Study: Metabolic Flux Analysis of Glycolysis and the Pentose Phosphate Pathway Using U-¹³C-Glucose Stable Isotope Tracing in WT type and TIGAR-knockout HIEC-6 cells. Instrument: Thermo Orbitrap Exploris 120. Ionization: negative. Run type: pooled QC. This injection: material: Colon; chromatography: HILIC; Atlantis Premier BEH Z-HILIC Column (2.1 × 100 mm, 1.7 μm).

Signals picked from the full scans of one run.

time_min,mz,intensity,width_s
6.45,465.859,2.9e4,7
6.45,177.895,1.7e5,58
6.45,220.914,3.3e4,3
6.45,314.873,2.7e4,6
6.45,295.911,3.5e4,13
6.46,237.953,1.4e5,63
6.46,213.899,4.2e4,7
6.46,588.878,3.5e4,3
6.46,591.916,3.4e4,3
6.46,158.893,3.4e4,6
6.46,574.943,3.2e4,2
6.46,196.904,4.3e5,4
6.46,370.923,3.0e5,175
6.46,99.007,3.1e4,4
6.47,198.901,5.0e4,36
6.47,269.139,2.7e4,6
6.47,99.926,3.0e5,6
6.47,567.869,3.4e4,7
6.47,210.158,3.2e4,22
6.48,78.959,1.2e5,3
6.48,76.970,5.4e4,2
6.48,72.993,3.7e4,9
6.48,643.088,3.2e4,5
6.48,193.087,3.3e4,4
6.48,171.103,3.3e4,10
6.48,161.894,3.3e4,11
6.48,589.876,3.0e4,5
6.49,213.908,1.2e5,30
6.49,197.910,8.3e4,27
6.49,563.843,3.9e4,30
6.49,164.895,3.3e4,15
6.49,187.885,3.3e4,4
6.49,373.808,3.0e4,4
6.49,92.025,2.9e4,4
6.49,219.175,2.9e4,9
6.49,158.939,4.3e5,2
6.49,212.075,1.8e5,49
6.49,335.975,3.4e4,2
6.49,236.992,3.0e4,2
6.50,311.169,3.0e4,12
6.50,297.829,2.8e4,3
6.50,189.877,3.6e4,9
6.50,574.833,3.2e4,3
6.50,121.016,3.2e4,5
6.50,216.847,2.8e4,3
6.51,118.993,4.8e4,11
6.51,195.910,7.2e4,22
6.51,466.856,4.3e4,4
6.51,485.069,3.3e4,5
6.51,465.859,2.9e4,3
6.52,273.890,4.1e4,6
6.53,234.982,3.4e4,2
6.53,214.906,3.1e4,4
6.53,194.900,2.1e5,8
6.53,564.841,5.3e4,4
6.53,347.877,3.7e4,1
6.53,494.919,3.7e4,8
6.53,592.914,3.4e4,5
6.53,647.842,3.2e4,2
6.53,271.888,3.0e4,10
6.54,136.892,3.8e5,1
6.54,492.941,3.1e4,21
6.54,112.922,3.0e4,2
6.54,293.932,3.4e4,29
6.54,315.870,3.3e4,9
6.54,282.252,3.1e4,9
6.54,196.904,3.5e5,2
6.54,505.989,3.7e4,21
6.54,388.894,3.1e4,2
6.54,158.893,3.0e4,4
6.54,334.791,2.8e4,2
6.55,99.926,3.0e5,6
6.55,194.901,2.0e5,4
6.55,194.912,1.8e5,2
6.55,354.798,4.6e4,11
6.55,588.878,3.2e4,4
6.55,123.902,2.9e4,5
6.55,118.016,2.8e4,5
6.55,314.930,2.2e5,96
6.55,78.959,1.3e5,8
6.55,169.993,3.6e4,25
6.55,100.946,3.5e4,20
6.55,203.074,3.0e4,11
6.56,194.909,4.4e5,1
6.56,496.959,3.3e4,16
6.56,645.846,2.9e4,2
6.56,76.970,5.3e4,4
6.57,316.779,2.9e4,2
6.58,193.963,3.5e4,47
6.58,396.875,2.8e4,8
6.58,118.927,4.1e5,13
6.58,178.892,4.0e4,6
6.59,73.029,2.0e5,87
6.59,192.987,3.5e4,9
6.59,377.914,3.1e4,14
6.59,214.906,3.0e4,4
6.59,373.808,2.8e4,3
6.59,154.947,3.7e5,34
6.59,71.014,3.5e4,4
6.59,464.861,3.3e4,9
6.60,193.911,1.1e5,41
6.60,159.894,5.2e4,2
6.60,451.920,3.2e4,4
6.60,234.868,2.9e4,13
6.61,134.897,5.0e4,2
6.61,283.029,4.3e4,32
6.61,492.830,3.9e4,16
6.61,138.890,3.4e4,9
6.61,88.988,2.9e4,5
6.61,606.914,2.8e4,8
6.61,191.984,4.1e5,8
6.61,273.891,4.2e4,7
6.62,189.877,3.3e4,6
6.62,664.821,2.9e4,3
6.62,177.903,4.1e5,2
6.62,611.145,5.1e4,5
6.62,309.174,3.4e4,8
6.63,172.958,2.5e5,49
6.63,194.912,2.2e5,1
6.63,134.897,5.1e4,2
6.63,96.020,3.4e4,18
6.63,667.065,2.8e4,4
6.63,76.970,6.9e4,9
6.63,219.176,2.8e4,4
6.63,116.926,9.5e4,6
6.63,174.901,7.7e4,43
6.63,459.885,3.2e4,14
6.63,622.789,2.8e4,2
6.64,114.056,3.3e4,5
6.64,325.184,2.9e4,8
6.64,208.825,2.8e4,3
6.64,238.950,3.8e4,20
6.64,482.980,3.1e4,3
6.64,92.025,3.0e4,2
6.64,239.836,2.8e4,3
6.65,371.920,1.0e5,57
6.65,212.928,3.7e4,2
6.65,592.913,3.2e4,4
6.65,352.858,4.2e4,11
6.66,154.947,3.4e5,4
6.66,262.819,3.0e4,2
6.66,272.893,2.9e4,5
6.66,194.900,2.0e5,6
6.66,116.926,9.7e4,7
6.66,430.926,5.1e4,22
6.66,293.180,4.2e4,2
6.66,134.897,3.4e4,5
6.67,197.903,1.4e5,97
6.67,133.014,5.4e4,5
6.67,175.909,4.1e4,3
6.67,413.848,4.0e4,4
6.67,282.252,3.2e4,9
6.67,566.837,3.0e4,11
6.67,335.975,2.9e4,8
6.68,269.212,4.2e4,4
6.68,178.892,3.9e4,15
6.68,328.984,3.1e4,15
6.68,255.881,3.0e4,15
6.68,112.015,2.7e4,5
6.68,177.903,3.9e5,4
6.68,99.926,3.0e5,3
6.68,221.155,4.9e4,3
6.68,273.891,5.3e4,2
6.68,647.842,3.9e4,10
6.68,348.857,3.4e4,4
6.69,646.844,5.4e4,6
6.69,465.859,2.9e4,6
6.69,643.088,2.8e4,3
6.69,266.089,4.4e4,11
6.69,250.976,4.2e4,16
6.69,88.988,2.9e4,4
6.70,191.984,3.8e5,2
6.70,154.947,3.5e5,3
6.70,99.926,2.9e5,4
6.70,336.813,2.8e4,18
6.70,196.904,3.9e5,7
6.70,318.980,4.2e4,38
6.70,451.920,3.2e4,5
6.71,429.928,5.4e4,2
6.71,269.139,3.5e4,10
6.71,492.831,3.4e4,5
6.71,167.983,2.8e4,3
6.71,136.892,3.9e5,1
6.71,335.881,3.8e4,21
6.71,606.904,3.1e4,8
6.71,272.893,3.1e4,3
6.71,295.911,3.1e4,8
6.71,134.897,2.9e4,3
6.72,194.901,2.2e5,8
6.72,273.891,4.4e4,2
6.72,191.984,4.2e5,6
6.72,683.267,8.6e4,26
6.72,236.980,4.0e4,21
6.72,570.863,3.3e4,14
6.72,190.875,2.8e4,4
6.73,78.959,1.1e5,10
6.73,562.906,5.0e4,7
6.73,534.929,4.0e4,6
6.73,161.894,3.4e4,12
6.73,464.861,3.0e4,3
6.73,160.936,2.9e4,7
6.73,177.903,3.9e5,2
6.73,318.868,3.7e4,11
6.73,194.918,3.0e4,3
6.74,311.169,3.7e4,17
6.74,132.923,2.8e4,5
6.74,284.920,1.4e5,68
6.74,93.021,1.1e5,37
6.74,273.890,4.7e4,2
6.74,133.027,3.6e4,4
6.74,161.022,3.0e4,8
6.75,363.837,2.9e4,2
6.76,195.910,7.7e4,8
6.76,194.900,1.8e5,3
6.77,487.862,3.9e4,4
6.77,663.823,2.9e4,2
6.77,474.968,3.6e4,3
6.77,121.016,3.4e4,9
6.77,234.868,3.2e4,5
6.77,202.029,2.8e4,12
6.77,293.837,2.8e4,8
6.77,177.903,3.8e5,20
6.78,201.026,2.8e5,42
6.78,99.926,2.7e5,2
6.78,435.947,2.9e4,12
6.78,377.915,2.7e4,4
6.79,194.901,2.2e5,8
6.79,646.844,4.8e4,1
6.79,309.174,4.0e4,3
6.79,87.009,3.3e4,4
6.80,371.927,3.4e4,2
6.80,474.968,3.3e4,5
6.80,315.870,3.2e4,13
6.80,171.103,3.0e4,11
6.80,589.875,2.8e4,5
6.81,426.963,3.2e4,6
6.81,194.909,3.9e5,2
6.81,194.912,1.8e5,1
6.81,194.915,7.9e4,9
6.81,76.970,5.2e4,4
6.81,200.932,3.4e4,3
6.81,647.842,3.1e4,5
6.81,206.924,3.0e4,4
6.82,99.926,2.8e5,3
6.82,266.089,3.8e4,6
6.82,648.841,3.0e4,2
6.83,191.984,4.2e5,5
6.83,96.009,3.2e4,16
6.83,194.900,2.2e5,6
6.83,684.271,3.6e4,4
6.83,314.873,3.1e4,4
6.83,283.029,3.0e4,11
6.84,387.881,5.8e4,5
6.84,273.890,4.0e4,9
6.85,192.987,3.2e4,19
6.85,159.894,3.1e4,2
6.85,475.966,4.3e4,11
6.85,192.914,3.1e4,4
6.86,464.861,3.9e4,12
6.86,492.830,3.6e4,9
6.86,134.897,3.4e4,4
6.86,212.927,3.1e4,11
6.86,146.025,2.8e4,4
6.86,87.045,3.6e4,19
6.86,534.929,3.6e4,12
6.86,158.939,4.3e5,1
6.86,196.904,3.4e5,3
6.86,78.959,9.5e4,35
6.86,76.970,5.6e4,4
6.86,491.832,4.5e4,4
6.86,146.966,3.9e4,23
6.86,203.074,3.7e4,18
6.87,89.024,1.8e5,68
6.87,347.877,3.3e4,2
6.88,166.984,1.7e5,132
6.88,88.988,3.2e4,9
6.88,460.882,2.8e4,14
6.89,158.939,4.2e5,2
6.89,492.941,3.7e4,9
6.89,175.909,2.8e4,4
6.89,567.870,4.4e4,16
6.90,335.975,3.2e4,6
6.90,99.926,3.0e5,6
6.90,96.020,3.9e4,4
6.91,100.926,5.4e4,6
6.91,160.936,3.5e4,21
6.91,272.893,2.8e4,14
6.91,316.927,3.3e4,2
6.92,497.957,4.9e4,17
6.92,133.027,3.4e4,5
6.92,136.892,4.2e5,1
6.92,99.926,2.8e5,3
6.92,194.900,2.0e5,6
6.92,469.884,4.6e4,12
6.92,318.888,3.4e4,4
6.92,132.923,3.1e4,7
6.92,389.877,3.0e4,4
6.92,219.852,3.0e4,14
6.93,490.893,2.9e4,3
6.93,171.139,2.7e4,8
6.94,118.927,3.8e5,5
6.95,196.904,3.6e5,6
6.95,194.900,2.1e5,6
6.95,127.015,2.7e4,10
6.96,296.978,3.7e4,26
6.96,332.850,3.0e4,5
6.96,493.921,2.9e4,2
6.96,410.827,6.7e4,13
6.96,238.950,3.2e4,8
6.97,273.891,3.8e4,6
6.97,647.842,3.8e4,5
6.97,411.918,3.3e4,10
6.97,161.046,3.1e4,2
6.97,589.875,2.8e4,3
6.98,145.027,3.8e4,48
6.98,552.885,3.5e4,8
6.98,159.894,3.1e4,4
6.98,120.032,1.7e5,49
6.98,375.935,3.1e4,5
6.99,154.947,3.6e5,3
6.99,99.926,2.7e5,2
6.99,646.844,3.3e4,6
6.99,412.915,3.7e4,15
7.00,158.939,3.8e5,1
7.00,487.862,3.9e4,12
7.00,396.875,3.4e4,11
7.00,134.897,3.0e4,2
7.00,93.009,3.1e4,6
7.00,194.909,4.3e5,2
7.00,100.946,3.6e4,6
7.00,131.973,3.5e4,7
7.00,347.877,2.9e4,7
7.00,328.984,2.8e4,6
7.01,318.887,3.0e4,2
7.01,459.884,3.4e4,2
7.01,415.796,3.0e4,2
7.02,136.892,4.1e5,2
7.02,76.970,6.3e4,9
7.02,119.947,3.7e4,20
7.02,99.926,2.7e5,3
7.02,373.808,3.0e4,16
7.02,493.921,2.7e4,5
7.03,154.947,3.6e5,4
7.03,377.986,3.1e4,2
7.03,196.904,3.1e5,4
7.04,194.900,1.8e5,4
7.04,415.954,2.8e4,11
7.04,116.932,8.0e4,1
7.04,435.947,3.5e4,9
7.04,234.868,3.2e4,6
7.04,589.876,3.0e4,3
7.05,567.869,4.1e4,9
7.05,92.025,3.8e4,8
7.05,451.928,3.6e4,19
7.05,260.818,2.8e4,4
7.05,492.941,2.9e4,1
7.05,191.984,3.4e5,2
7.06,194.900,2.1e5,5
7.06,134.897,4.3e4,4
7.06,646.844,3.5e4,3
7.07,178.892,3.8e4,8
7.07,171.103,3.3e4,12
7.07,158.939,4.1e5,4
7.07,465.859,3.2e4,22
7.07,175.909,2.8e4,8
7.08,320.839,7.7e4,11
7.08,99.926,2.7e5,5
7.08,335.881,4.9e4,2
7.08,311.169,3.7e4,15
7.08,490.893,3.5e4,2
7.08,177.958,3.4e4,19
7.08,563.843,3.2e4,18
7.09,511.932,3.1e4,8
7.09,236.980,2.8e4,3
7.09,551.887,3.6e4,14
7.09,219.852,3.3e4,22
7.10,283.029,3.6e4,2
7.10,169.993,3.5e4,10
7.10,297.829,3.0e4,2
7.10,211.919,1.0e5,58
7.10,382.014,3.5e4,14
7.10,194.918,3.3e4,3
7.10,588.878,3.0e4,5
7.11,189.877,4.1e4,13
7.11,426.963,3.2e4,21
7.11,136.892,4.3e5,1
7.11,282.925,4.4e4,28
7.11,237.956,3.9e4,51
7.11,273.891,3.3e4,8
7.11,387.891,3.1e4,7
7.11,683.101,2.7e4,2
7.12,318.980,3.9e4,10
7.12,336.899,3.0e4,6
7.12,169.909,2.8e4,8
7.12,172.958,2.6e5,36
7.12,295.911,3.7e4,10
7.12,293.932,3.4e4,6
7.12,282.252,3.2e4,5
7.13,190.875,3.1e4,13
7.13,196.904,3.6e5,9
